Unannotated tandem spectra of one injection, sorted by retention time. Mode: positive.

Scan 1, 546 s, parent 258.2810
258.279, 100 / 178.970, 36 / 194.973, 35 / 203.938, 31 / 217.174, 31 / 224.950, 31 / 226.101, 27 / 128.985, 23 / 219.866, 23 / 218.920, 22

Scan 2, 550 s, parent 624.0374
622.029, 100 / 540.006, 11 / 393.971, 5 / 477.991, 5 / 331.953, 4 / 455.986, 4 / 413.975, 4 / 558.016, 4 / 475.995, 3 / 269.937, 3

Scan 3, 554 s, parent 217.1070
217.104, 100 / 195.031, 11 / 133.037, 10 / 176.109, 9 / 207.957, 9 / 123.014, 8 / 159.111, 8 / 201.094, 7 / 201.021, 7 / 191.044, 7

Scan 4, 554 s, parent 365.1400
365.135, 100 / 349.274, 14 / 333.274, 14 / 350.267, 12 / 237.895, 12 / 144.887, 10 / 323.080, 10 / 327.220, 10 / 363.252, 9 / 255.128, 8

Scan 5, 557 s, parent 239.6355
136.931, 100 / 118.920, 46 / 127.035, 26 / 208.106, 24 / 210.958, 24 / 172.949, 24 / 164.024, 23 / 140.921, 22 / 228.977, 22 / 174.898, 21

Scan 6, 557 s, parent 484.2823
459.249, 100 / 216.982, 82 / 214.986, 67 / 423.223, 52 / 185.991, 47 / 167.979, 42 / 441.235, 41 / 454.015, 26 / 394.068, 25 / 478.760, 23

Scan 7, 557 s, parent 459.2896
419.252, 100 / 435.215, 38 / 120.965, 32 / 453.226, 30 / 339.281, 21 / 401.242, 19 / 362.057, 19 / 252.917, 18 / 345.221, 17 / 457.268, 16

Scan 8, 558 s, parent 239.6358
136.929, 100 / 154.938, 54 / 128.949, 46 / 101.951, 35 / 118.923, 35 / 127.035, 35 / 122.917, 32 / 174.948, 32 / 184.097, 31 / 179.993, 30

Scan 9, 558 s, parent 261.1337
261.130, 100 / 259.283, 23 / 151.031, 20 / 136.932, 19 / 118.917, 16 / 121.941, 12 / 230.102, 11 / 178.055, 10 / 207.102, 10 / 222.186, 10

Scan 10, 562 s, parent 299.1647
258.276, 100 / 265.247, 47 / 242.295, 41 / 281.239, 36 / 185.092, 30 / 145.100, 30 / 247.249, 29 / 180.956, 27 / 224.151, 27 / 265.136, 27

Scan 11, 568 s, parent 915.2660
294.241, 100 / 295.248, 25 / 644.010, 17 / 618.216, 10 / 573.386, 10 / 514.619, 9 / 526.854, 9 / 872.959, 9 / 737.692, 9 / 486.214, 9

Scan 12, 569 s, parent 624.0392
622.029, 100 / 540.005, 12 / 477.990, 7 / 558.014, 6 / 475.996, 6 / 455.986, 5 / 393.971, 4 / 413.977, 4 / 415.972, 3 / 624.035, 3

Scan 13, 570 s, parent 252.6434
154.942, 100 / 118.920, 95 / 136.930, 93 / 191.182, 21 / 172.955, 20 / 116.982, 15 / 170.110, 15 / 123.080, 13 / 240.126, 12 / 226.215, 12

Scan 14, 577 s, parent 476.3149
476.310, 100 / 433.266, 55 / 434.269, 23 / 120.965, 20 / 465.683, 17 / 353.301, 16 / 166.095, 16 / 400.020, 13 / 457.789, 13 / 406.133, 12

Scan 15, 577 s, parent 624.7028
622.029, 100 / 623.029, 26 / 540.003, 10 / 558.023, 4 / 477.993, 3

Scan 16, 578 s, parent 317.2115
317.207, 100 / 275.171, 9 / 279.989, 8 / 231.892, 7 / 259.293, 7 / 96.080, 6 / 196.117, 6 / 315.339, 6 / 173.079, 6 / 119.084, 6

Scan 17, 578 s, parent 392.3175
316.847, 100 / 168.001, 93 / 338.085, 91 / 339.994, 86 / 373.965, 83 / 259.120, 82 / 372.777, 80 / 347.225, 79 / 137.094, 75 / 323.190, 75

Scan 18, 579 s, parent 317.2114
317.207, 100 / 274.191, 8 / 191.157, 8 / 253.899, 8 / 266.158, 8 / 241.157, 8 / 216.925, 8 / 191.182, 7 / 141.025, 7 / 154.939, 7

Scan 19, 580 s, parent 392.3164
392.311, 100 / 262.150, 15 / 149.022, 14 / 283.952, 13 / 303.181, 13 / 299.123, 13 / 382.067, 12 / 311.021, 11 / 319.858, 11 / 353.200, 11

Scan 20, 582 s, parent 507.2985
507.293, 100 / 505.286, 31 / 104.111, 18 / 124.997, 18 / 331.842, 16 / 467.157, 15 / 303.119, 15 / 423.706, 15 / 471.248, 15 / 181.031, 15

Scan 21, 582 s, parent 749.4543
749.446, 100 / 679.856, 16 / 714.951, 16 / 406.295, 14 / 407.323, 14 / 423.223, 14 / 131.075, 13 / 463.213, 13 / 705.940, 13 / 686.426, 13

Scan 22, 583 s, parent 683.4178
683.409, 100 / 365.138, 29 / 341.212, 27 / 366.143, 22 / 644.020, 15 / 597.379, 13 / 258.067, 13 / 640.890, 13 / 365.192, 11 / 634.272, 11

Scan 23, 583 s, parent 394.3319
394.327, 100 / 392.316, 47 / 184.072, 21 / 329.248, 12 / 348.996, 11 / 380.315, 11 / 274.162, 11 / 151.001, 11 / 314.990, 10 / 374.200, 10

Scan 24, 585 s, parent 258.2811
258.278, 100 / 256.300, 50 / 189.096, 10 / 133.049, 7 / 216.219, 6 / 253.887, 6 / 238.193, 6 / 249.885, 6 / 143.997, 6 / 201.182, 6

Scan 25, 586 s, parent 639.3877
639.383, 100 / 341.206, 39 / 610.368, 19 / 337.271, 16 / 177.112, 15 / 342.216, 13 / 102.074, 12 / 287.147, 12 / 218.953, 10 / 210.118, 10

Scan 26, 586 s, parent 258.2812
258.280, 100 / 256.300, 54 / 154.942, 8 / 254.271, 8 / 225.082, 8 / 202.948, 8 / 158.971, 8 / 185.157, 8 / 217.157, 7 / 146.993, 7

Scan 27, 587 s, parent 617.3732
617.368, 100 / 540.009, 13 / 477.991, 11 / 615.385, 11 / 232.129, 10 / 441.517, 9 / 144.076, 9 / 614.845, 9 / 323.981, 9 / 557.153, 9

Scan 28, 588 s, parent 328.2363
328.235, 100 / 285.275, 68 / 270.975, 62 / 128.058, 56 / 285.226, 55 / 310.306, 51 / 131.089, 49 / 217.013, 49 / 211.968, 48 / 227.870, 48

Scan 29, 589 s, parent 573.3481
573.343, 100 / 220.141, 15 / 510.776, 15 / 570.963, 15 / 393.215, 14 / 570.630, 14 / 267.116, 13 / 291.222, 13 / 317.205, 13 / 392.765, 13

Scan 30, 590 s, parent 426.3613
426.360, 100 / 309.281, 31 / 355.213, 16 / 335.055, 13 / 310.286, 12 / 320.198, 12 / 367.219, 11 / 135.120, 10 / 305.991, 10 / 243.123, 10

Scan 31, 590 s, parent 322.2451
322.243, 100 / 303.229, 40 / 304.229, 31 / 107.080, 24 / 179.964, 24 / 248.983, 24 / 300.188, 23 / 320.280, 22 / 153.124, 22 / 191.107, 21

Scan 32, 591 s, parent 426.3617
426.356, 100 / 309.276, 9 / 367.285, 7 / 144.101, 4 / 382.897, 4 / 153.121, 3 / 255.150, 3 / 369.190, 3 / 135.120, 3 / 292.191, 3

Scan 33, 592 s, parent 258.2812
258.278, 100 / 235.934, 12 / 256.301, 12 / 178.066, 11 / 151.045, 9 / 143.084, 8 / 153.016, 8 / 157.097, 7 / 240.264, 7 / 203.180, 7

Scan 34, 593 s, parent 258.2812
258.277, 100 / 217.145, 11 / 204.177, 9 / 201.115, 8 / 255.936, 8 / 148.973, 7 / 256.255, 7 / 190.851, 6 / 199.102, 6 / 174.885, 6

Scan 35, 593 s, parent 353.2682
353.267, 100 / 221.860, 15 / 333.217, 13 / 288.924, 13 / 333.007, 13 / 212.243, 12 / 209.190, 12 / 340.016, 12 / 289.110, 12 / 319.065, 12

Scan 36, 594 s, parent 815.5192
184.073, 100 / 815.515, 81 / 135.000, 25 / 813.687, 25 / 602.059, 17 / 774.779, 16 / 449.827, 16 / 721.383, 16 / 481.189, 15 / 505.285, 15

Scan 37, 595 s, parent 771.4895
771.486, 100 / 401.977, 18 / 265.269, 15 / 243.943, 14 / 366.883, 14 / 386.856, 13 / 184.071, 13 / 416.949, 13 / 340.288, 12 / 450.241, 12

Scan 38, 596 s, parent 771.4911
771.484, 100 / 616.688, 12 / 695.854, 12 / 644.013, 11 / 703.789, 10 / 689.020, 9 / 682.703, 9 / 707.224, 9 / 675.226, 8 / 706.013, 8

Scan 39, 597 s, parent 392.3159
392.314, 100 / 135.005, 8 / 349.000, 7 / 371.422, 6 / 366.971, 6 / 310.958, 6 / 327.999, 6 / 136.973, 5 / 226.041, 5 / 226.910, 5

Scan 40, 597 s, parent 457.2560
457.252, 100 / 285.136, 37 / 221.174, 24 / 236.162, 23 / 192.132, 13 / 413.972, 10 / 242.032, 10 / 178.125, 10 / 342.962, 10 / 377.677, 9

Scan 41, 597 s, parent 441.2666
441.264, 100 / 309.178, 38 / 339.246, 26 / 438.261, 22 / 216.143, 21 / 340.850, 21 / 262.995, 20 / 267.260, 19 / 303.944, 19 / 349.993, 19

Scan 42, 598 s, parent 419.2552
419.252, 100 / 261.046, 16 / 359.223, 16 / 371.318, 15 / 233.134, 14 / 184.075, 14 / 204.983, 12 / 232.881, 12 / 417.120, 12 / 416.352, 12

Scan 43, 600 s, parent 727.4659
727.460, 100 / 642.353, 3 / 673.479, 3 / 389.098, 2 / 140.142, 2 / 420.190, 2 / 676.488, 2 / 413.021, 2 / 243.117, 2 / 290.129, 2

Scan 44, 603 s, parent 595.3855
595.381, 100 / 526.272, 4 / 308.250, 4 / 257.141, 4 / 510.274, 4 / 196.167, 4 / 207.065, 3 / 327.230, 3 / 174.055, 3 / 518.895, 3

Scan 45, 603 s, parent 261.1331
261.131, 100 / 259.287, 21 / 136.931, 14 / 203.138, 11 / 218.023, 7 / 170.068, 6 / 147.114, 6 / 210.970, 6 / 228.983, 5 / 172.948, 5

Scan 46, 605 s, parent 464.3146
321.208, 100 / 196.926, 89 / 337.165, 89 / 127.039, 81 / 111.043, 76 / 423.293, 75 / 186.087, 74 / 387.474, 73 / 262.985, 70 / 321.890, 66

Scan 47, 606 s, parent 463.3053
463.302, 100 / 199.096, 11 / 327.967, 10 / 247.985, 10 / 162.950, 10 / 132.989, 9 / 261.880, 9 / 418.475, 9 / 215.091, 8 / 216.091, 8

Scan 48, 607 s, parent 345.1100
345.105, 100 / 156.139, 23 / 343.372, 8 / 343.223, 7 / 127.035, 6 / 303.265, 5 / 161.071, 5 / 194.934, 5 / 125.985, 5 / 244.139, 5

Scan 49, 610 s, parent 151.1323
135.104, 100 / 151.131, 29 / 134.096, 23 / 136.109, 16 / 120.080, 9 / 121.082, 3 / 91.065, 2 / 104.052, 2

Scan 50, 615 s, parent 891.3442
622.026, 100 / 270.316, 89 / 623.027, 42 / 271.321, 16 / 624.027, 14 / 856.963, 10 / 682.906, 10 / 541.865, 9 / 337.280, 9 / 540.014, 9

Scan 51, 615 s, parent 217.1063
217.105, 100 / 97.993, 8 / 171.116, 8 / 132.980, 6 / 183.110, 6 / 204.117, 6 / 142.979, 5 / 153.891, 5 / 215.120, 4 / 187.125, 4

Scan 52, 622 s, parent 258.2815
234.031, 100 / 233.897, 96 / 147.979, 81 / 199.991, 76 / 213.120, 76 / 142.977, 71 / 169.102, 71 / 133.046, 65 / 215.889, 58 / 186.918, 56

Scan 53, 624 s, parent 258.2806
258.280, 100 / 222.201, 16 / 95.086, 14 / 230.924, 14 / 198.100, 12 / 158.926, 12 / 233.213, 12 / 120.943, 12 / 214.998, 12 / 216.082, 9

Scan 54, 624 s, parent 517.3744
517.367, 100 / 430.026, 18 / 473.272, 18 / 475.492, 16 / 499.153, 15 / 419.872, 15 / 235.137, 15 / 270.313, 15 / 493.164, 15 / 470.134, 14

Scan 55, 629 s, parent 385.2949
327.225, 100 / 360.239, 87 / 109.097, 84 / 338.012, 84 / 369.189, 83 / 304.684, 82 / 364.094, 82 / 136.926, 79 / 336.185, 78 / 224.041, 77

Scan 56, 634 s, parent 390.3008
390.296, 100 / 348.997, 12 / 182.926, 12 / 365.059, 12 / 324.046, 11 / 204.934, 9 / 372.251, 9 / 310.983, 9 / 226.919, 9 / 381.445, 9

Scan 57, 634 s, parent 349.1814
349.178, 100 / 269.826, 14 / 327.920, 13 / 345.277, 12 / 300.202, 12 / 181.991, 11 / 199.082, 11 / 301.171, 11 / 325.011, 11 / 149.095, 11

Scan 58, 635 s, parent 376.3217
187.071, 100 / 131.000, 85 / 355.221, 85 / 271.197, 83 / 233.006, 81 / 102.924, 77 / 132.093, 77 / 93.072, 75 / 353.120, 75 / 124.953, 73

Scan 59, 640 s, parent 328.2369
286.310, 100 / 328.233, 67 / 287.316, 36 / 251.088, 21 / 216.925, 21 / 326.160, 20 / 121.092, 20 / 285.274, 20 / 297.673, 19 / 315.050, 18

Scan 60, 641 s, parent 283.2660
283.267, 100 / 268.295, 59 / 201.039, 48 / 200.199, 47 / 243.229, 45 / 129.075, 42 / 173.116, 40 / 157.015, 38 / 240.234, 38 / 133.088, 36

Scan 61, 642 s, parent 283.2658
283.267, 100 / 133.104, 19 / 241.222, 17 / 208.103, 16 / 97.099, 14 / 168.859, 14 / 233.124, 14 / 228.207, 14 / 261.999, 14 / 268.298, 12

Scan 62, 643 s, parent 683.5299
683.523, 100 / 356.247, 97 / 338.236, 84 / 384.241, 57 / 637.513, 26 / 339.241, 22 / 638.519, 17 / 385.243, 17 / 386.243, 17 / 638.529, 13

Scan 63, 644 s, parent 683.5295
338.236, 100 / 683.523, 96 / 384.240, 66 / 637.519, 42 / 356.248, 39 / 386.243, 23 / 357.251, 23 / 385.241, 19 / 638.521, 19 / 342.228, 15

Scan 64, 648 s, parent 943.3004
322.271, 100 / 323.272, 29 / 644.006, 29 / 323.196, 10 / 507.973, 9 / 188.921, 8 / 327.235, 8 / 760.992, 8 / 325.217, 7 / 368.796, 7

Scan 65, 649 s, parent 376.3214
376.317, 100 / 319.204, 7 / 173.053, 7 / 372.989, 6 / 348.264, 6 / 337.155, 6 / 331.219, 6 / 232.120, 5 / 326.326, 5 / 371.986, 5

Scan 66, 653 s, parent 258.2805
258.278, 100 / 256.261, 25 / 216.978, 16 / 105.999, 13 / 231.090, 12 / 173.092, 12 / 227.042, 11 / 175.921, 10 / 207.105, 10 / 149.117, 9

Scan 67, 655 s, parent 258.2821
226.122, 100 / 174.977, 95 / 240.274, 94 / 197.149, 84 / 124.116, 83 / 218.985, 83 / 173.137, 81 / 249.932, 78 / 237.214, 76 / 185.113, 63

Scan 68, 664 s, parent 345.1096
345.106, 100 / 156.137, 25 / 311.172, 7 / 343.215, 7 / 272.119, 7 / 337.251, 6 / 157.139, 6 / 236.234, 6 / 258.966, 6 / 279.852, 5

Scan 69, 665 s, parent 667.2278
345.105, 100 / 156.137, 19 / 346.108, 16 / 347.107, 11 / 348.099, 5 / 254.886, 4 / 667.225, 4 / 602.854, 3 / 665.712, 3 / 605.926, 3

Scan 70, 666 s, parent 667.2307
345.106, 100 / 156.138, 24 / 346.104, 17 / 347.107, 13 / 347.195, 6 / 421.243, 5 / 643.270, 5 / 364.143, 5 / 213.169, 4 / 341.265, 4

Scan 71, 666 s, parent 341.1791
341.180, 100 / 268.911, 14 / 179.039, 13 / 180.042, 13 / 189.164, 13 / 277.142, 13 / 251.094, 12 / 211.021, 11 / 149.056, 11 / 339.193, 11

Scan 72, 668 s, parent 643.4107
341.177, 100 / 342.182, 24 / 359.188, 17 / 643.407, 10 / 345.094, 8 / 325.201, 7 / 337.115, 7 / 343.228, 6 / 579.934, 6 / 341.698, 6

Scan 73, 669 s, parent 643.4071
341.177, 100 / 342.182, 55 / 555.908, 32 / 284.912, 28 / 264.271, 26 / 641.455, 26 / 173.126, 26 / 262.914, 26 / 206.916, 25 / 395.238, 25

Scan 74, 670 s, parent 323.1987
323.196, 100 / 227.063, 12 / 321.187, 12 / 305.222, 11 / 199.074, 11 / 235.907, 11 / 307.274, 11 / 159.124, 11 / 156.137, 10 / 287.117, 10

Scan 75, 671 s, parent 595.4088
317.176, 100 / 335.187, 79 / 318.183, 41 / 336.190, 15 / 323.186, 12 / 319.178, 10 / 508.681, 10 / 334.945, 9 / 289.035, 9 / 268.996, 8

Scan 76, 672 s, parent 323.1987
323.197, 100 / 321.232, 18 / 277.099, 15 / 211.059, 14 / 274.070, 13 / 233.061, 13 / 317.178, 12 / 289.120, 12 / 302.122, 11 / 157.097, 10

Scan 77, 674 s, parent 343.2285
285.177, 100 / 169.063, 92 / 127.999, 90 / 164.075, 87 / 327.877, 73 / 205.057, 69 / 275.201, 69 / 309.703, 63 / 317.155, 62 / 301.175, 59

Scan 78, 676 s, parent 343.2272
343.223, 100 / 302.890, 11 / 209.020, 11 / 322.218, 10 / 295.137, 10 / 273.189, 9 / 191.854, 9 / 217.078, 9 / 148.954, 9 / 285.228, 8

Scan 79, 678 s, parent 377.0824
377.078, 100 / 375.306, 9 / 156.138, 5 / 330.147, 5 / 184.075, 4 / 317.178, 4 / 374.305, 4 / 323.255, 4 / 348.747, 4 / 278.017, 3

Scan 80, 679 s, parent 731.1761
377.077, 100 / 378.080, 30 / 379.074, 27 / 374.304, 23 / 589.554, 17 / 184.075, 17 / 592.560, 8 / 590.551, 8 / 156.139, 7 / 377.019, 7

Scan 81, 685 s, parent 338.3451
172.114, 100 / 116.054, 33 / 173.118, 16 / 174.112, 5 / 336.278, 4 / 117.056, 4 / 220.097, 4 / 271.106, 3 / 212.940, 3 / 113.095, 3

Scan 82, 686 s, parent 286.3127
286.311, 100 / 161.093, 4 / 203.145, 3 / 267.182, 3 / 271.162, 3 / 245.039, 3 / 159.121, 3 / 119.079, 3 / 223.949, 3 / 147.111, 3

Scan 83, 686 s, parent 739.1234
172.115, 100 / 401.024, 54 / 739.116, 43 / 116.053, 41 / 403.021, 23 / 402.024, 19 / 173.119, 18 / 117.055, 12 / 404.029, 9 / 419.033, 8

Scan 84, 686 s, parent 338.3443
172.116, 100 / 116.053, 19 / 173.118, 19 / 174.114, 8 / 117.054, 6 / 277.955, 6 / 111.117, 6 / 290.896, 6 / 297.216, 5 / 228.938, 5

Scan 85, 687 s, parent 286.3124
286.310, 100 / 151.109, 5 / 265.898, 4 / 268.298, 3 / 214.992, 3 / 101.057, 3 / 105.073, 3 / 213.166, 3 / 135.116, 3 / 147.119, 3

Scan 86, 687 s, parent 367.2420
367.240, 100 / 365.138, 18 / 331.273, 17 / 265.921, 15 / 325.115, 12 / 147.111, 11 / 321.119, 10 / 289.154, 9 / 146.940, 9 / 349.308, 9

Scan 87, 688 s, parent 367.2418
367.240, 100 / 365.137, 14 / 184.080, 10 / 344.187, 10 / 172.117, 9 / 321.116, 9 / 316.213, 8 / 149.134, 8 / 156.131, 7 / 327.232, 7

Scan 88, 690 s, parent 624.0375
622.030, 100 / 540.001, 16 / 558.015, 8 / 475.991, 8 / 477.986, 7 / 289.940, 7 / 455.992, 6 / 413.978, 6 / 125.990, 6 / 393.969, 6

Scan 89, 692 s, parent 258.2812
258.278, 100 / 248.245, 19 / 121.105, 19 / 192.914, 15 / 137.134, 15 / 220.212, 14 / 246.124, 13 / 227.861, 12 / 157.017, 11 / 155.024, 11

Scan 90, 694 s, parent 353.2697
353.267, 100 / 335.294, 53 / 336.293, 28 / 331.224, 20 / 120.080, 17 / 317.278, 16 / 109.101, 15 / 145.105, 15 / 163.148, 13 / 311.191, 13

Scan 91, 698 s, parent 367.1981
367.196, 100 / 277.113, 13 / 329.250, 10 / 219.069, 10 / 137.029, 10 / 365.140, 8 / 220.038, 7 / 327.230, 7 / 132.993, 7 / 267.086, 7

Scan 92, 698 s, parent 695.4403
367.193, 100 / 368.197, 22 / 369.196, 10 / 692.394, 7 / 352.210, 6 / 219.182, 5 / 227.180, 4 / 290.112, 4 / 376.340, 4 / 366.299, 4

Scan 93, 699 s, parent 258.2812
219.109, 100 / 147.123, 76 / 121.103, 71 / 134.075, 65 / 223.868, 59 / 256.261, 53 / 251.038, 49 / 256.181, 48 / 243.092, 46 / 225.097, 41

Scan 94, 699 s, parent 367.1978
367.193, 100 / 299.192, 29 / 329.238, 24 / 209.055, 17 / 365.319, 15 / 309.206, 13 / 232.077, 12 / 155.073, 11 / 211.061, 11 / 309.248, 11

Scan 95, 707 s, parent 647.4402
343.194, 100 / 361.204, 36 / 344.195, 24 / 647.445, 11 / 345.195, 10 / 349.214, 10 / 362.211, 7 / 327.226, 6 / 345.225, 5 / 198.964, 5

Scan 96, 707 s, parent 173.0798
173.077, 100 / 132.004, 33 / 98.017, 13 / 139.010, 12 / 165.032, 11 / 135.107, 11 / 167.034, 11 / 100.961, 10 / 160.100, 10 / 168.117, 10

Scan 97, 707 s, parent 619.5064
540.005, 100 / 455.987, 64 / 475.996, 58 / 619.503, 55 / 558.012, 52 / 477.987, 51 / 393.971, 49 / 266.172, 38 / 413.973, 33 / 415.975, 30

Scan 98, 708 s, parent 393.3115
393.307, 100 / 381.100, 16 / 226.218, 16 / 239.124, 16 / 351.200, 15 / 149.022, 14 / 229.049, 14 / 330.886, 13 / 262.253, 12 / 184.072, 12

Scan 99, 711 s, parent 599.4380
337.204, 100 / 319.194, 76 / 338.207, 26 / 355.215, 14 / 599.430, 14 / 320.194, 9 / 339.214, 5 / 286.315, 5 / 356.222, 5 / 337.266, 4

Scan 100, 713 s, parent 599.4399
337.204, 100 / 319.194, 55 / 286.310, 25 / 338.210, 21 / 320.197, 16 / 317.242, 12 / 355.215, 9 / 339.214, 7 / 356.217, 7 / 297.278, 7

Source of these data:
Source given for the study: mixed oral bacterial isolates
MS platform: maXis
Material: biofilm extract
Medium: SHI medium with sucrose
Study: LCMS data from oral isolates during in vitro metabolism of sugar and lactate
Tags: oral bacteria
MassIVE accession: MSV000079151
